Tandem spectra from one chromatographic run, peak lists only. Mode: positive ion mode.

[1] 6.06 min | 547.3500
strong (>30%): 487.321 509.470 529.398 530.354
medium (5-30%): 377.307 432.333 449.283 481.256 488.315 489.123 511.400 515.432 528.479 538.424

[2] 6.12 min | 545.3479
strong (>30%): 184.071 509.487 527.335
medium (5-30%): 185.076 457.428 484.296 485.284 487.069 526.307
weak (<5%): 411.271 459.366 490.358 491.469 503.265

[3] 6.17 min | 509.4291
strong (>30%): 356.207
medium (5-30%): 154.051 478.311
weak (<5%): 123.053 453.271 491.372

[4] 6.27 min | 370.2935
strong (>30%): 123.033 154.109 370.290
medium (5-30%): 81.072 98.072 199.184 217.267 339.291
weak (<5%): 95.105 121.014 160.977 163.188 328.193 352.274

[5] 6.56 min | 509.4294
strong (>30%): 356.294
medium (5-30%): 154.078 478.382
weak (<5%): 491.526

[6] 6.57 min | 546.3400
strong (>30%): 184.009 528.330 529.322
medium (5-30%): 185.014 186.067 527.359
weak (<5%): 403.218 485.239

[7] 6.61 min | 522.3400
strong (>30%): 184.073 185.077
medium (5-30%): 186.077
weak (<5%): 104.107 504.334 522.347

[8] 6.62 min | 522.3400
strong (>30%): 184.014 185.020 504.306
medium (5-30%): 186.012 503.346
weak (<5%): 124.965 485.362 502.303

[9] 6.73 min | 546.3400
strong (>30%): 104.107 184.073 185.077
medium (5-30%): 105.110 186.077 485.203 528.334 546.346
weak (<5%): 124.999 167.979 503.211

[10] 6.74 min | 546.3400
strong (>30%): 528.269 529.279
medium (5-30%): 183.981 184.994 186.034 485.225 527.284
weak (<5%): 526.374

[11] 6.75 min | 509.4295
strong (>30%): 154.045 356.216 478.305
medium (5-30%): 183.997 491.319
weak (<5%): 123.005 185.078

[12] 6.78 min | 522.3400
strong (>30%): 183.976 504.254
medium (5-30%): 184.967 185.989 503.286
weak (<5%): 502.258

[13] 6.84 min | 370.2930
strong (>30%): 123.049 154.070
medium (5-30%): 81.116 95.124 98.120 199.172 217.211 310.327 339.327 352.425
weak (<5%): 147.071 243.266 311.271 353.246

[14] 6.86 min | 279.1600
strong (>30%): 149.023
medium (5-30%): 184.073 240.100
weak (<5%): 95.085 104.106 109.101 123.116 261.219

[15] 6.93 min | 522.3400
strong (>30%): 104.107 184.073 185.077 461.203
medium (5-30%): 105.110 167.979 186.077 504.335 522.344
weak (<5%): 185.990 479.211 503.499

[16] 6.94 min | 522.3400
strong (>30%): 461.131 504.270
medium (5-30%): 184.001 185.006 186.003 503.448
weak (<5%): 502.337 505.269

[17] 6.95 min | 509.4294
strong (>30%): 356.296 385.293 478.398
medium (5-30%): 146.911 154.059 184.113 363.252 491.352
weak (<5%): 123.064 185.168 490.308

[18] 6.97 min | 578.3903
strong (>30%): 520.354 559.447 560.450
medium (5-30%): 147.082 165.031 166.132 245.238 279.186 403.376 421.367 535.226 541.498 542.443 561.423

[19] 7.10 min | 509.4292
strong (>30%): 184.055 356.307 491.326
medium (5-30%): 154.101 385.358 478.404 490.373
weak (<5%): 104.110 123.037 146.952 185.087

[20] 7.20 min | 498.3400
strong (>30%): 184.073 185.076 186.077
weak (<5%): 104.107 200.164 480.332 498.336

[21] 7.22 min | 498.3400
strong (>30%): 184.037 185.029 479.363 480.350
medium (5-30%): 186.036
weak (<5%): 478.387

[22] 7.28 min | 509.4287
strong (>30%): 154.046 356.226 478.314
medium (5-30%): 183.949 184.933 385.196 491.279
weak (<5%): 123.024 146.968 451.083 490.400

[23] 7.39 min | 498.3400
strong (>30%): 104.107 184.073 185.077
medium (5-30%): 105.110 186.077 480.335 498.344
weak (<5%): 314.276 479.332

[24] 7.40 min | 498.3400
strong (>30%): 184.025 479.320
medium (5-30%): 104.084 185.018 480.253
weak (<5%): 105.075

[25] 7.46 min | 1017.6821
strong (>30%): 184.073
medium (5-30%): 104.107 478.328 496.339 522.354
weak (<5%): 124.999

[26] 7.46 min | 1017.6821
strong (>30%): 496.271 522.289 625.377
medium (5-30%): 478.280 504.288 510.302 679.295
weak (<5%): 536.434 958.604

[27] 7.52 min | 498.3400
strong (>30%): 104.107 184.073 185.077
medium (5-30%): 105.110 186.077 480.335 498.345
weak (<5%): 106.110 315.279 479.333

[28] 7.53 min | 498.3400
strong (>30%): 184.012 479.285 480.270
medium (5-30%): 104.016 105.012 184.996 186.011 478.403

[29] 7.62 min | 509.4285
strong (>30%): 154.144 356.306 451.305 466.310 491.413
medium (5-30%): 163.987 184.108 191.097 209.114 210.159 411.330 450.419 478.401 490.407

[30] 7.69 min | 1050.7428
strong (>30%): 522.267 529.319
medium (5-30%): 504.271 511.304 528.668 536.266 543.280 625.324 632.409
weak (<5%): 523.275 631.584

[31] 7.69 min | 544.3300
strong (>30%): 104.107 485.263
medium (5-30%): 544.336
weak (<5%): 146.982

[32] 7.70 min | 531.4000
strong (>30%): 104.107 184.073 185.077
medium (5-30%): 105.110 186.077 513.393 531.406
weak (<5%): 348.340

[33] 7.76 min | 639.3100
strong (>30%): 583.248
medium (5-30%): 394.089 395.090 526.181 527.185 582.245 639.311
weak (<5%): 337.023 338.027 393.085 471.120

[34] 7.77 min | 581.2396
strong (>30%): 393.086 525.180 581.243
medium (5-30%): 147.117 239.047 337.024 469.117 526.183
weak (<5%): 295.109 394.090

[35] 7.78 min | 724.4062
strong (>30%): 581.241 637.301
medium (5-30%): 104.069 184.073 214.883 393.083 420.063 469.096 503.246 506.030 525.126 525.185 526.156 550.309

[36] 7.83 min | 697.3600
strong (>30%): 637.160
medium (5-30%): 638.285 639.411 659.253 660.258
weak (<5%): 417.248 666.316 679.459 680.469

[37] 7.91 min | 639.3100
strong (>30%): 583.248
medium (5-30%): 394.089 395.090 526.182 527.185 582.245 639.311
weak (<5%): 337.022 338.027 393.085 471.122

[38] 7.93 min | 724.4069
strong (>30%): 637.218
medium (5-30%): 663.402 664.183 675.293 690.548 706.454 724.398
weak (<5%): 441.107 453.315 621.274 632.413 642.262 691.494 705.430

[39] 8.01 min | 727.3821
strong (>30%): 613.267 669.330
medium (5-30%): 369.181 525.157 557.202
weak (<5%): 276.273 331.738 334.364 400.339 526.164 532.049 582.247 612.378 669.843

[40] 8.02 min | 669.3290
strong (>30%): 369.182 557.205 613.268 669.331
medium (5-30%): 181.026 245.094 283.109 313.120
weak (<5%): 189.031 227.047 339.171 353.187 383.198 501.143

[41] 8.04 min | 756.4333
strong (>30%): 369.182 613.268 669.330
medium (5-30%): 313.120 557.204
weak (<5%): 181.026 245.093 283.109 670.336

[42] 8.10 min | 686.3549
strong (>30%): 133.085 139.136 224.049 249.903 249.976 255.231 281.939 330.249 380.223 386.212 390.860 468.136 579.417 675.281

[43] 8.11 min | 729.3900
strong (>30%): 614.271 615.274 670.334 671.335
medium (5-30%): 134.144 369.182 370.185 371.190 454.110 557.198 558.206 559.213 613.266 644.460

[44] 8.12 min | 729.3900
strong (>30%): 670.254 671.242
medium (5-30%): 669.318

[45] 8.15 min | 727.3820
strong (>30%): 613.268 669.330
medium (5-30%): 182.778 186.827 266.149 285.294 340.417 369.181 476.357 552.933 553.072 557.202 660.478 727.373

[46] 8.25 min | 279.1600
strong (>30%): 204.993
medium (5-30%): 148.942 243.188 261.141
weak (<5%): 95.112 109.087 123.008 137.048 151.041 163.203 164.993 195.143 209.077 223.106

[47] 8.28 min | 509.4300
strong (>30%): 154.083 356.252 492.307
medium (5-30%): 104.053 184.134 357.267 448.328 478.323 491.315
weak (<5%): 351.220 427.194 451.132 466.311 479.271

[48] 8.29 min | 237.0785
strong (>30%): 104.051 219.204
medium (5-30%): 123.023 125.075 137.179 140.175 163.196 173.073 176.941 180.157 187.124 195.971 205.164
weak (<5%): 121.933

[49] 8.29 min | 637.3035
strong (>30%): 525.179 581.241
medium (5-30%): 200.164 337.023 393.085 637.304
weak (<5%): 469.116

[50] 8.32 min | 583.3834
strong (>30%): 219.174
weak (<5%): 104.107 163.111 284.267 527.188

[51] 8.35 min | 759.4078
strong (>30%): 401.208
medium (5-30%): 241.062 245.094 701.356
weak (<5%): 164.920 184.073 189.031 301.156 371.197 677.398

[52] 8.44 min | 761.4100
strong (>30%): 401.208 402.211 403.213
medium (5-30%): 133.086 164.920 184.073 241.062 242.065 245.094 246.097 641.408 677.296 679.422 703.364

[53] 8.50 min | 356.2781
strong (>30%): 123.139 140.140 296.105 339.309
medium (5-30%): 81.049 154.190 182.089 185.133 199.106 285.128 297.202 315.305 321.354 338.347

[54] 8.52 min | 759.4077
strong (>30%): 401.208
medium (5-30%): 241.062 245.093 701.355
weak (<5%): 184.072 189.030 283.262 301.156 371.197

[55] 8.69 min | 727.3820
strong (>30%): 669.321 709.780 727.375
medium (5-30%): 469.226 624.290 639.220 640.418 642.374 663.364 664.214 665.407 666.490 667.350 708.668

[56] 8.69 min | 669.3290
strong (>30%): 313.120 369.182 557.205 613.268 669.331
medium (5-30%): 181.026 245.093 283.109
weak (<5%): 189.031 227.047 339.171 353.187 383.198 501.144

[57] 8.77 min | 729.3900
strong (>30%): 671.263
medium (5-30%): 669.401 670.274 710.643
weak (<5%): 429.209 613.100 614.225 643.650 644.405 693.368 711.518 712.396

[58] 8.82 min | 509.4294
strong (>30%): 154.041 356.194 478.246
medium (5-30%): 357.193 491.400
weak (<5%): 122.970 448.269 449.193 450.877 479.280

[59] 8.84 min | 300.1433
strong (>30%): 282.228 283.236
medium (5-30%): 169.060 218.148 264.201 268.097
weak (<5%): 167.998 170.132 199.185 202.235 241.188 244.030 246.223 255.246

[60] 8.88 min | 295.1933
strong (>30%): 277.252
medium (5-30%): 97.114 113.015 150.834 170.916 180.174 195.110 196.230 235.063 253.167 254.031 259.252 263.322 278.266

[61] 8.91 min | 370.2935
strong (>30%): 123.060 154.075
medium (5-30%): 81.056 98.074 199.102 217.071 311.360
weak (<5%): 95.119 135.126 161.117 203.042 233.059 274.330 339.407

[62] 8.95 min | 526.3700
strong (>30%): 104.107 184.073 185.077 526.376
medium (5-30%): 105.110 186.077 508.366
weak (<5%): 343.311 507.364

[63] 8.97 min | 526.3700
strong (>30%): 184.050 507.356 508.354
medium (5-30%): 185.063 186.023
weak (<5%): 506.390

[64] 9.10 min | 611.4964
strong (>30%): 418.374 558.413 593.555
medium (5-30%): 219.215 329.283 356.078 417.489 487.421 546.370 551.463 553.411 555.311 579.395 594.399

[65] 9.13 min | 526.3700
strong (>30%): 104.107 184.073 185.076 526.376
medium (5-30%): 105.110 186.077 465.235 508.366

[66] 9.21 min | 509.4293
strong (>30%): 154.083 356.280
medium (5-30%): 357.355 478.357
weak (<5%): 123.089 479.435 491.343

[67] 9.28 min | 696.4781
strong (>30%): 611.229 636.634 637.411 638.386 664.441 679.345
medium (5-30%): 227.151 309.306 614.224 635.099 639.342 658.214 660.260 678.147

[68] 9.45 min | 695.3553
strong (>30%): 635.318 637.341
medium (5-30%): 299.198 327.170 457.380 465.334 552.528 575.381 613.340 657.086 659.351 663.400 677.377 678.520

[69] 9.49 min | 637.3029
strong (>30%): 392.989 581.151
medium (5-30%): 336.966 412.956 469.063 525.086
weak (<5%): 200.055 307.118 363.070 449.141

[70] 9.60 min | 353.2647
strong (>30%): 293.150 335.349
medium (5-30%): 83.096 165.156 171.160 172.209 173.148 179.132 220.268 223.225 230.152 261.251 273.084 309.312

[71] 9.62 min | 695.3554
strong (>30%): 635.464 637.390 677.189
medium (5-30%): 211.166 408.350 577.320 590.347 601.358 611.120 613.321 632.353 636.327 638.263 659.413

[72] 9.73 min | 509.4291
strong (>30%): 154.016 356.202
medium (5-30%): 478.294 491.342
weak (<5%): 123.000 240.131 357.284 479.341

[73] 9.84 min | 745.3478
strong (>30%): 687.275 727.515
medium (5-30%): 685.408 686.573 728.593
weak (<5%): 313.234 357.359 503.241 660.282 663.190 726.693

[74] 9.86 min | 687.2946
strong (>30%): 387.148 575.171 631.234
medium (5-30%): 198.992 331.085 519.109 687.296

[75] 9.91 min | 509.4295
strong (>30%): 154.014 356.179 478.323
medium (5-30%): 357.193 491.419
weak (<5%): 123.040 449.118 479.329 492.367

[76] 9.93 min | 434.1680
strong (>30%): 237.055 385.090
medium (5-30%): 384.470 416.472 417.079
weak (<5%): 415.326

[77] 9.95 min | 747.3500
strong (>30%): 689.235
medium (5-30%): 577.760 627.544 662.062 662.939 665.349 687.074 688.292 690.319 711.257 715.580 727.215 729.130 730.120

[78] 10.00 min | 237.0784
strong (>30%): 219.139
medium (5-30%): 105.057 138.106 140.089 159.132 172.102 175.194 177.102 180.171 195.194
weak (<5%): 108.965 120.031 208.098 218.172

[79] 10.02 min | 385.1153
strong (>30%): 163.060
medium (5-30%): 149.044 181.071 281.050 299.061
weak (<5%): 147.065 237.079 297.045 385.117

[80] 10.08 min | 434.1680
strong (>30%): 237.053 385.062
medium (5-30%): 384.248 416.873
weak (<5%): 415.475

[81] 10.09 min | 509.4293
strong (>30%): 154.088 356.227 478.328
medium (5-30%): 357.276 449.233 491.388
weak (<5%): 123.048 168.159

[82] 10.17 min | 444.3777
strong (>30%): 341.046 359.041 427.404
medium (5-30%): 202.070 310.259 356.314 357.210 359.998 362.007 362.942 384.305 387.166 408.293 409.488

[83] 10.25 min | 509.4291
strong (>30%): 356.204
medium (5-30%): 154.031 478.290 491.347
weak (<5%): 123.071 357.260 449.203

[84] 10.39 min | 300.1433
strong (>30%): 175.175 191.189 200.098 239.812 241.082 254.264 282.170 283.126
medium (5-30%): 107.880 172.182 216.201 229.206 244.195 259.190

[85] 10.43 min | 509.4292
strong (>30%): 154.071 356.270
medium (5-30%): 478.422 491.415
weak (<5%): 123.093 357.226 479.372

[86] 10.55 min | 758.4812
strong (>30%): 184.073 575.427
medium (5-30%): 120.966 164.920 312.844 347.087 374.205 385.271 407.247 452.445 505.227 699.918 710.590 733.458

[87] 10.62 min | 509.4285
strong (>30%): 356.247 509.423
medium (5-30%): 154.049 478.362 491.337
weak (<5%): 123.076 357.339 479.341 492.436

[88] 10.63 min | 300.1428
strong (>30%): 199.998 225.105 243.082 256.243 282.226 283.273
medium (5-30%): 131.849 163.182 184.991 215.160 240.197 253.314 258.226 258.970

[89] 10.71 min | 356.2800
strong (>30%): 123.039 140.095
medium (5-30%): 79.047 98.085 154.108 185.074 199.211 297.180 338.248 339.191
weak (<5%): 84.079 251.213 325.261 339.841

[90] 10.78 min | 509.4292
strong (>30%): 154.072 356.273
medium (5-30%): 478.434 491.393
weak (<5%): 123.026 357.277 449.188 450.480 479.440 492.449

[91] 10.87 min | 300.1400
strong (>30%): 282.161 283.106
medium (5-30%): 108.038 188.088 198.127 212.234 214.900 240.887 241.947 245.211 248.102 253.125
weak (<5%): 97.044 189.229

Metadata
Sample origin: Homo sapiens
Acquired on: LTQ Velos ETD
Sample: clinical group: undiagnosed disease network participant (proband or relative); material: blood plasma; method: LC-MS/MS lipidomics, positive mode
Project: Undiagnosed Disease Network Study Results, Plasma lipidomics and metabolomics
